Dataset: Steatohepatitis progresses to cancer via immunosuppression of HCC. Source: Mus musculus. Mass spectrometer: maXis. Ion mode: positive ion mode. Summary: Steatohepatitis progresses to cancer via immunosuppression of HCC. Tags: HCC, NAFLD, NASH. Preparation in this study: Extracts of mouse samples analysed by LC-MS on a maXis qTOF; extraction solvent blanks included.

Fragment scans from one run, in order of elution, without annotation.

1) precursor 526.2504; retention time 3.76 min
strong (>30%): 150.0588
medium (5-30%): 523.3687 133.0315 279.2317 104.0542 524.3762
weak (<5%): 151.0590 428.2840 483.1676 523.3095 152.0513 115.0842 524.2548 116.0723 261.2235 171.1152 524.3060 207.1143 357.1521 133.0952 523.2262 126.1008 169.1327 481.2427 487.3088 488.2413 168.1348 311.1888

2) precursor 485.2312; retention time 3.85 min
strong (>30%): 203.0493 485.2331 243.0801
medium (5-30%): 261.0913 100.0234 403.2445 482.2727 289.1847 483.2418 295.2217 175.0524 229.1555 367.2295 483.2092 404.2464 157.0464 349.2187
weak (<5%): 301.0856 133.1015 221.1103 449.2081 185.1285 482.2006 296.2337 99.0845 189.1105 385.2410 259.1314

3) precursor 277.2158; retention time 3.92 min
strong (>30%): 277.2194
medium (5-30%): 133.1020 262.1458 107.0861 131.0858 155.1063 259.2025 93.0701 149.1334 119.0881 207.1406 168.0659 129.0732 189.0875 259.1541 106.0773 169.0991 163.1481 174.0555 197.0659 95.0845 230.0861 103.0626 259.1130 85.0297 166.0588
weak (<5%): 120.0818 136.0507

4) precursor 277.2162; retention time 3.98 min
strong (>30%): 277.2141
medium (5-30%): 79.0580 83.0881 125.0959 135.1206 121.0981 99.0846 93.0702 146.1055 258.0949 163.1516 275.1983 161.1448 97.0662 80.0622 219.0782 142.1244 172.0562 218.1291 262.0367 153.0499 101.0985 141.0729 91.0558 182.0927 242.0770 259.1275 132.0096

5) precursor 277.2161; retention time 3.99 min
strong (>30%): 277.2141
medium (5-30%): 81.0722 147.0791 163.1472 222.1244 244.0926 202.0907 121.1001 133.0658 95.0854 107.0921 275.2019 143.0888 256.0980 260.1356 147.1191 125.0945 184.1354 241.1414 258.1172 93.0706 99.0825 239.1811 109.1062 230.1084 255.1465 267.1066 134.1097

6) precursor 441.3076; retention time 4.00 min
strong (>30%): 215.1383 441.3107
medium (5-30%): 439.1790 199.1795 86.0985 439.2325 183.1498 216.1404 403.2097 211.1429 99.0794 169.1323
weak (<5%): 423.1845 81.0704 109.1031 421.2549 229.1542 121.0653 231.1653 243.1082 189.1137 156.0784 405.1864 387.2552 369.2146 227.1757 439.1131 349.2263

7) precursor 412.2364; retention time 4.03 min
strong (>30%): 295.2272 277.2175 279.2320 189.1095 171.0992
medium (5-30%): 296.2329 278.2178 375.1862 125.0990 97.1033 153.0896 229.1589 109.0992 410.2318 213.1405 377.1970 135.0764 173.1147 317.2180 351.1896 209.1522 83.0900 359.1912 297.1501 136.0776 374.2814 395.2310 195.0874

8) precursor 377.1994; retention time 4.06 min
strong (>30%): 245.1371 227.1283
medium (5-30%): 209.1169 246.1420 163.1117 277.2133 181.1256 121.1007 339.1791 295.2264 321.1674 113.0586 119.0885 191.1050 139.1165 339.2276 375.1996
weak (<5%): 203.1268 361.2363 145.1024 95.0529 279.2311 151.1120 375.2485 340.1856 357.2478 131.0868 135.1167

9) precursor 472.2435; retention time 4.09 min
strong (>30%): 180.1017 472.2435 451.1662
medium (5-30%): 347.1591 369.1988 303.1698 351.1850 433.1511 181.1026 277.2170 168.0690 333.1680 452.1674 247.0840 179.1415 229.0756 456.2437 469.1890 353.1989 278.2181
weak (<5%): 454.2298 469.2397 470.2786 304.1757 434.1527 209.1212 370.2029 337.2505

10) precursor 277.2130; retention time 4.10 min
strong (>30%): 277.2149
medium (5-30%): 81.0709 195.1391 95.0843 275.1955 167.1429 177.1315 135.1164 123.1235 222.0795 121.1046 161.1376 107.0915 257.1316 149.1329 265.1182 253.0761 109.1013 135.0824 87.9875 117.1102 225.0867 241.1732 199.1337 222.1511 260.0766 111.1140 79.0553

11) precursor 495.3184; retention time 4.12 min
strong (>30%): 213.1230
medium (5-30%): 184.0739 214.1244 312.1909 495.3122 451.1621 156.1402 116.0696 184.1382
weak (<5%): 369.2042 493.2884 283.2015 313.1950 351.1530 123.0806 469.1401 229.1525 492.2632 452.1884 340.2379 493.7743 295.2010 317.2291 86.0963 187.1160 271.1168 351.1893 493.1851

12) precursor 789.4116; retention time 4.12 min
strong (>30%): 295.2270 277.2169 377.1981
medium (5-30%): 296.2284 151.1134 179.1430 359.1895 378.2058 397.1810 395.2093 259.2086 279.2273 99.0822 278.2189
weak (<5%): 213.1244 116.0727 392.2100 157.0904 297.2374 517.2848 319.2254 139.0774 189.1144 399.2496 421.2280 149.1354 293.2140 422.2196

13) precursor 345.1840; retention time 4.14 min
strong (>30%): 117.0381 214.0861 345.1825
medium (5-30%): 186.0934 253.1942 325.1960 297.1775 145.1003 254.2020 89.0401 275.2068 273.1888 343.2126 311.2083 213.1177 215.1345 327.1823 159.1148 175.1491 107.0509 117.0721 215.0869 119.0925 137.0968 239.1576 293.2066 309.2098 173.1146

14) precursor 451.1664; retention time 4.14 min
strong (>30%): 435.2850 451.1641
medium (5-30%): 449.1965 436.2910 389.2725 351.1839 133.0302 369.1946 433.3266 84.0825 432.2323 175.1091 431.3095 149.0986 187.1513 448.2043 410.7779 221.1297 417.2758 219.1399 233.1179 303.1551 431.1187 239.1678 431.2275 213.1048 317.2054 352.2386

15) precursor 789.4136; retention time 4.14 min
strong (>30%): 295.2264 277.2155 377.1997
medium (5-30%): 179.1424 397.1781 412.2363 163.1113 151.1108 296.2273 393.2312 398.1880 395.2363 161.1317 293.2071 185.1159 212.1055 378.2031 430.2546 517.2877 297.2317 347.2140 399.2256 399.1901 451.1707 149.0968 180.1441 165.1272 367.1726

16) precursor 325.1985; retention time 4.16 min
strong (>30%): 325.1975 291.1869 309.2055 289.1816
medium (5-30%): 129.0704 149.1306 125.0924 308.2153 131.0968 181.1241 195.1111 273.1980 305.1712 109.1034 309.1306 135.1166 145.0972 163.1102 271.1721 323.1776 141.0695 307.1542 118.1050 217.1733 105.0689 130.0660 147.1137 287.1657

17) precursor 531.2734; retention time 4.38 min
strong (>30%): 513.2626 531.2693 495.2495 243.0804
medium (5-30%): 335.2237 317.2122 514.2633 293.2126 529.2580 203.0456 477.2384 457.3293 244.0894 515.2648 289.1806 233.1547 529.1752 255.1122 229.1524 318.2094 511.2560 155.0883 171.1456 227.1159 251.1769 119.0837 352.2382 187.1109

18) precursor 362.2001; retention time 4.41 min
strong (>30%): 362.1968
medium (5-30%): 159.1163 203.1044 193.1202 344.2177 161.1264 281.1860 193.1024 93.0696 189.1229 242.1587 128.0611 217.1442 329.1768 125.0960 257.1249 309.1942 324.2451 135.0865 201.1321 335.7327 327.1707 327.2422 211.0790 251.0161 324.2152 328.2380 132.0587

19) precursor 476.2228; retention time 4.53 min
strong (>30%): 214.0901 361.1601 117.0367 279.1336 136.0746 116.0712
medium (5-30%): 476.2299 186.0899 395.2445 361.2080 362.1653 377.2292 333.1704 133.1027 473.2275 215.0804 395.2057 277.2296 286.1288 317.2000 474.3405 319.2374 335.1656 362.9883 433.1557 445.2447 274.9049 474.2921

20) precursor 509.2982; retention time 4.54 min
strong (>30%): 411.2502 213.1226 429.2605
medium (5-30%): 412.2537 430.2646 214.1260 371.2567 373.2638 116.0705
weak (<5%): 426.3135 413.2553 431.2598 372.2586 424.3072 425.3051 394.2342 353.2486 408.2983 406.2926 354.2491 133.1062 119.0881 298.1873 312.1964 215.1502 507.3134 297.1787 150.1377

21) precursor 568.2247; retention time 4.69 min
strong (>30%): 545.2089 527.2001 411.2211
medium (5-30%): 429.2347 546.2116 393.2124 528.2046 447.2404 547.2149 412.2285 509.1933
weak (<5%): 430.2336 373.2751 529.1932 448.2417 510.1987 568.2330 491.1765 548.2161 465.2484 413.2324 466.2607 445.2149 531.1993 566.3448 177.1261 563.2136 565.2930

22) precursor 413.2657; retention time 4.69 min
strong (>30%): 413.2680
medium (5-30%): 175.1125 393.2279 215.1445 293.2039 296.1848 411.1996 187.1397 397.2012
weak (<5%): 153.0983 169.1064 411.2230 86.0950 254.2169 411.3148 205.1247 315.1916 149.0582 167.1069 205.1925 79.0578 116.0607 157.1082 170.0519 209.1473 321.2164 339.1832 363.2170

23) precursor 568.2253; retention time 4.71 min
strong (>30%): 545.2089 527.2000 411.2223
medium (5-30%): 429.2299 546.2125 447.2387 393.2100 412.2248 528.2010 547.2139 448.2441 509.1859 465.2486 394.2151 430.2354
weak (<5%): 529.2035 568.2275 491.1780 357.1762 510.1936 527.1058 355.2731 412.1773 563.2170 548.2131 413.2347 413.2626 180.1032

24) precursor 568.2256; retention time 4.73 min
strong (>30%): 545.2088 527.1982 411.2200
medium (5-30%): 429.2310 546.2142 447.2455 528.2000 393.2081 509.1884 529.1978 547.2230 412.2249 430.2347 373.2707 465.2508
weak (<5%): 394.2206 448.2508 491.1727 466.2531 355.2759 159.1123 413.2623 413.2286 565.3301 510.1898 549.2017 548.2244 549.2333

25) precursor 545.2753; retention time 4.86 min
strong (>30%): 429.2989
medium (5-30%): 430.3007 411.2924 468.3697 355.2602 373.2784 527.1964 431.3049 543.2749 159.1188 393.2754 429.2292 397.3136 185.1313 473.2950 147.1160
weak (<5%): 317.2086 133.1021 225.1249 415.3158 543.3123 157.0924 175.1068 219.1409 463.3072 444.3091 293.2217 498.4888

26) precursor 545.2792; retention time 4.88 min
strong (>30%): 429.2989
medium (5-30%): 430.3012 397.3070 411.2805 374.2762 412.2922 415.3185 429.2296 411.2147 542.3145 447.3132 373.2941 173.1284 357.1873 197.1343 253.1935 427.1932 534.2749
weak (<5%): 393.2796 290.1760 269.1898 190.0889 543.3139 543.3468 121.1014 147.1070 416.3261 468.3628

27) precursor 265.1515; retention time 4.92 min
strong (>30%): 224.1245 233.1290 254.1456 263.1495 215.1158
medium (5-30%): 242.1335 251.1341 234.1259 236.1489 206.1154 119.0165 241.1985 256.2026 205.1728 247.1737 145.1017 160.0825 240.0920 245.1413 97.9719 199.0915 217.1778 260.1183 143.0548 183.0715 199.1589 238.1519 249.1510

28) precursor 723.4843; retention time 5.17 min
strong (>30%): 373.2745 355.2630
medium (5-30%): 315.1948 391.2820 374.2761 356.2669 337.2527 159.1184 251.1793 392.2928 316.1961 269.1882 395.2394 375.2792
weak (<5%): 135.1177 357.2753 297.1870 313.1848 213.1606 273.1878 149.1326 227.1826 177.1272 235.1728 393.2267 295.2220 283.1860 407.2749

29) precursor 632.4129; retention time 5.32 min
strong (>30%): 632.4148 355.2625
medium (5-30%): 447.2420 465.2555 614.3972 429.2357 605.9094 356.2676 605.3966 448.2471 425.2363 630.3726 466.2599 173.1307 275.1996 373.2696
weak (<5%): 412.2255 165.1273 446.7827 355.1725 411.2252 630.3198 623.9096 212.1575 246.1860 184.0745 410.7667 426.2474

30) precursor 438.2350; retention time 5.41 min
strong (>30%): 344.2221 371.2507 163.0743 369.2337 390.2365 167.0767 321.2452 241.1864 419.2646 199.1477 403.2471 121.1026 285.1570 401.2334 421.2556 182.1106 293.2128 436.2141 186.0937 385.2351 334.1719 338.2389 339.2422 351.1864 381.2434 211.1008 291.0751 373.2378

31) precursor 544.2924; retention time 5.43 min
strong (>30%): 429.2986 411.2906
medium (5-30%): 527.2629 430.3036 393.2809 412.2909 447.3166 544.2860 451.2772 506.3238 353.1920 542.2840 147.0807 255.1688 289.2174 523.3433 163.1547 121.1041 287.1343 137.1338 227.1448 464.3273 296.2177 187.1077 189.1264 335.1866 448.3150 197.1262

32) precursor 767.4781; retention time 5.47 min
strong (>30%): 279.2311
medium (5-30%): 280.2343 353.2469 355.2650 389.2678 373.2758 405.1683
weak (<5%): 407.2802 137.1321 371.2594 261.2206 209.1540 173.1317 223.1681 187.1479 391.2747 177.1260 81.0711 372.2570 95.0877 335.2413 354.2533 390.2768 356.2681 109.1004 121.0994 135.1159 195.1382

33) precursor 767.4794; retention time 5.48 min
strong (>30%): 279.2322 373.2727 355.2622
medium (5-30%): 280.2342 409.2981 371.2569 356.2665 353.2465 374.2787 389.2679
weak (<5%): 337.2524 159.1142 372.2640 209.1538 173.1321 137.1327 391.2890 95.0858 405.1609 121.1022 407.2801 145.1018 390.2768 147.1178 161.1325 281.2344 223.1674 243.1768

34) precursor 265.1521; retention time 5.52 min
strong (>30%): 254.1466 224.1263 242.1329 233.1293 215.1208 251.1387
medium (5-30%): 200.1163 206.1169 241.1273 95.0868 216.1181 225.1302 135.0854 208.1212 263.1485 121.0632 256.3127 188.0436 251.1784 188.1163 232.1211 254.1107 205.1114 182.0998 234.1020 234.1295 123.1188 195.0820

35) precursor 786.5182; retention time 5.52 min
strong (>30%): 279.2311 373.2746
medium (5-30%): 378.2321 355.2629 301.2137 409.2975 280.2336 407.2778 374.2737 383.1822 391.2832 389.2668 319.2269 356.2657 137.1345 379.2367 371.2474
weak (<5%): 425.2109 353.2536 375.2786 173.1328 209.1559 195.1357 372.2590 405.2692 123.1167 424.3085 177.1228

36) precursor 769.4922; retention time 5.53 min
strong (>30%): 279.2312 373.2733 355.2617 407.2784
medium (5-30%): 409.2950 374.2773 371.2535 280.2313 356.2701 353.2483 408.2835 391.2820 389.2678 337.2540 159.1176 392.2862 195.1369 335.2360 354.2569 259.1694 137.1279 209.1545 187.1478 199.1493
weak (<5%): 95.0863 161.1315 319.2322 338.2602

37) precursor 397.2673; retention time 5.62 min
strong (>30%): 397.2710 395.2399 257.2097
medium (5-30%): 361.2372 379.2444 357.2758 106.0624 395.3023 145.1023 381.3211 81.0717 388.1953 217.1122 258.2193 99.0861 395.1747 155.0887 161.0872 185.1312 363.2521 377.2566 299.1996 125.0943 376.7361 96.0955 275.2021 223.1465 377.2122

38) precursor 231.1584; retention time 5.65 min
strong (>30%): 231.1571 213.1494
medium (5-30%): 139.1128 121.1032 167.1091 111.1188 179.0400 215.1564 81.0728 97.1038 195.1405 109.0692 204.1220 82.0701 79.0560 189.1656 131.0877 140.1151 159.1024
weak (<5%): 137.0987 150.0956 229.0282 144.9891 109.1001 185.1366 213.1248 123.0799

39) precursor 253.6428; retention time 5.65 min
strong (>30%): 215.1216 224.1259 233.1334 216.1249 223.1123 251.1437 242.1365 144.0615 155.0677 213.0754 242.2868 227.1077 95.0862 169.0746 213.1153 252.1370 214.1021 212.8999 132.9616 199.1470 208.1020
medium (5-30%): 168.0990 193.0467 226.1087 83.0520 93.0710 147.1165 157.0681

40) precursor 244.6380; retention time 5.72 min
strong (>30%): 233.1295 242.1338 224.1249
medium (5-30%): 215.1196 206.1140 170.0768 81.0720 199.0657 184.0930 205.0882 116.1007 179.8055
weak (<5%): 83.0891 183.0894 234.1118 176.0801 107.0822 174.0801 177.0894 197.0178 213.0592 157.0213 197.0998 213.1090 234.1329 97.9543 177.0364 191.1464

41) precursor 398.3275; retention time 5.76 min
strong (>30%): 398.3252
medium (5-30%): 357.2761 363.2210 183.1193 396.2493 203.1391 382.2090 131.0860 127.1118 83.0866 201.1606
weak (<5%): 251.2028 279.2357 175.0047 352.2418 147.1185 205.1577 187.1496 319.2254 165.1248 215.1822 255.2079 382.2746 363.2869 149.0959 159.1229 265.1806 281.2449

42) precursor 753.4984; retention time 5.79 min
strong (>30%): 279.2308
medium (5-30%): 280.2330 357.2783 355.2631 323.2579 149.1361 358.2830
weak (<5%): 281.2419 223.1658 393.2260 373.2717 135.1186 343.2226 137.1325 191.1454 356.2601 395.2354 279.1811 379.2391 261.2186 319.2253 378.2233 173.1360 187.1084 159.0943 187.1484 195.1359 243.2075

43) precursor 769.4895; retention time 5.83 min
strong (>30%): 373.2735 355.2633 279.2313
medium (5-30%): 356.2631 374.2795 391.2822 409.2930 273.1869 407.2779 247.1696 392.2824 357.2786 389.2602 187.1525 161.1301 405.1698 237.1513 149.1321 302.2164 280.2406 378.2276 410.3010 225.1606 277.2140 240.0689 171.0889 175.1467 193.1215

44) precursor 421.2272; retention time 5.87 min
strong (>30%): 305.2473 95.0859 217.1425 159.1200 175.1474 405.2441 321.2382 149.0951 279.2374 135.1152 277.2164 402.2680 129.0697 281.2039 278.2271 295.2296 377.1945 121.1043 419.2868 193.1152 419.2093 195.1367 153.1229 419.2406 81.0714 355.2690 389.2674 79.0567

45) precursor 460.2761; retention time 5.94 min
strong (>30%): 460.2694 458.2481 379.2428 146.0269
medium (5-30%): 361.2322 442.2700 285.1833 381.2592 237.1453 328.1576 357.2777 135.1206 121.1053 362.2381 301.2154 423.7905 137.1319 380.2373 382.2689 458.3008 195.1187 223.1709 171.1140 109.1025 217.1431 311.2029 203.1039 445.2760

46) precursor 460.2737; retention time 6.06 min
strong (>30%): 460.2716 146.0260
medium (5-30%): 458.2825 379.2453 228.1051 458.3326 109.1001 399.2780 457.3173 440.2493 135.0812 442.2749 444.2557 281.1606 339.2495 363.2515 361.2272 383.2999 457.2738 201.1287 244.1344 321.2425 406.2722 414.2543 132.1058 447.2423 187.1088 276.1240

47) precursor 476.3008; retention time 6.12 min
strong (>30%): 476.3053 376.2107 313.1927 312.1983 397.2585 182.0799 474.3161 229.1581 277.2096 119.0844 121.1009 473.3505 455.3175 377.2120 457.3237 330.2055 460.3216 81.0721 161.1314 153.0918
medium (5-30%): 474.3570 199.0841 459.3026 137.0974 221.1510 458.2515 181.0984 373.2402

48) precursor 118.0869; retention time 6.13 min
strong (>30%): 118.0857
medium (5-30%): 115.0547

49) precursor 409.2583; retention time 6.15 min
strong (>30%): 409.2547 407.2768 271.2254 119.0921 189.1668 407.2429 133.1032 389.2300 407.2061
medium (5-30%): 393.2429 279.2266 389.2674 394.2346 372.2632 144.0926 153.1008 95.0872 123.1186 207.1747 373.2719 195.1228 293.1752 109.1029 161.1316 185.1300 85.0304 237.1572 390.2674

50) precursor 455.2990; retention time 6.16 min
strong (>30%): 455.3008
medium (5-30%): 453.2536 321.2338 311.2201 221.1505 271.2017 81.0704 147.1157 183.1233 357.2714 435.1980 203.1131 452.3018 453.3228 301.2188
weak (<5%): 137.0972 371.2201 417.3337 171.1164 187.1153 275.1990 241.1896 355.2630 399.2834 440.2352 107.0833 113.0953 337.2225

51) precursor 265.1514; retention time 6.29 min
strong (>30%): 245.1382 243.1145 244.1194 224.1243 186.0697 215.1189 83.0856 87.8723 232.1137 206.1139 232.1580 254.1376 91.9591
medium (5-30%): 180.0694 246.1143 263.1421 221.0758 254.1171 135.1005 176.1141 210.0825 214.1032 216.1885 249.0605 189.0681 201.0022 203.0807 224.8006
